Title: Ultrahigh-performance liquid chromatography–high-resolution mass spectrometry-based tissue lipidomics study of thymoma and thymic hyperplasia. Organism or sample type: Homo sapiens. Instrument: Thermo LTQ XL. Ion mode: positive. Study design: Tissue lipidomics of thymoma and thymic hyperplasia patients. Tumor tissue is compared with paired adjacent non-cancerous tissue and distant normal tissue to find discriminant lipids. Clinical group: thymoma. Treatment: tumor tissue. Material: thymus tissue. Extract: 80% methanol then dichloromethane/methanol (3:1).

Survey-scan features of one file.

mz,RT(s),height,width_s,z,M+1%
844.739,951,1.1e5,10,1,44
125.107,951,1.6e4,76,-,-
837.635,951,1.3e4,12,1,55
866.722,952,3.2e4,12,-,-
189.097,953,2.1e4,66,-,-
944.826,953,1.6e4,33,-,-
893.741,954,1.8e4,24,-,-
122.096,954,1.6e4,67,-,-
846.743,954,1.2e4,11,-,-
752.676,955,3.3e4,12,1,43
867.725,955,1.6e4,16,-,-
885.672,956,1.7e4,10,1,66
901.645,956,1.1e4,8,-,-
892.738,957,2.8e4,22,-,-
918.754,958,3.7e4,14,1,64
844.723,958,1.1e4,9,-,-
899.708,959,1.8e4,10,1,65
198.274,959,1.3e4,5,-,-
886.747,959,1.1e4,10,1,60
550.591,960,2.9e4,10,1,40
994.328,960,1.8e4,12,-,-
776.748,960,1.7e4,9,1,40
915.682,960,1.4e4,14,-,-
898.775,960,1.1e4,11,-,-
802.764,961,4.7e4,9,1,43
944.769,961,3.9e4,10,1,78
606.654,961,2.5e4,9,1,42
995.330,961,2.2e4,11,1,66
916.686,961,1.3e4,11,-,-
873.693,961,1.2e4,13,1,70
457.436,962,3.1e4,70,-,-
485.467,962,1.9e4,33,1,27
847.822,962,1.5e4,10,1,65
894.811,963,4.0e4,13,-,-
804.706,963,2.1e4,19,1,59
924.790,963,1.5e4,12,-,-
778.691,964,3.6e4,19,1,46
922.842,964,2.0e4,9,1,49
771.646,966,2.4e4,8,1,35
895.813,966,2.3e4,14,1,37
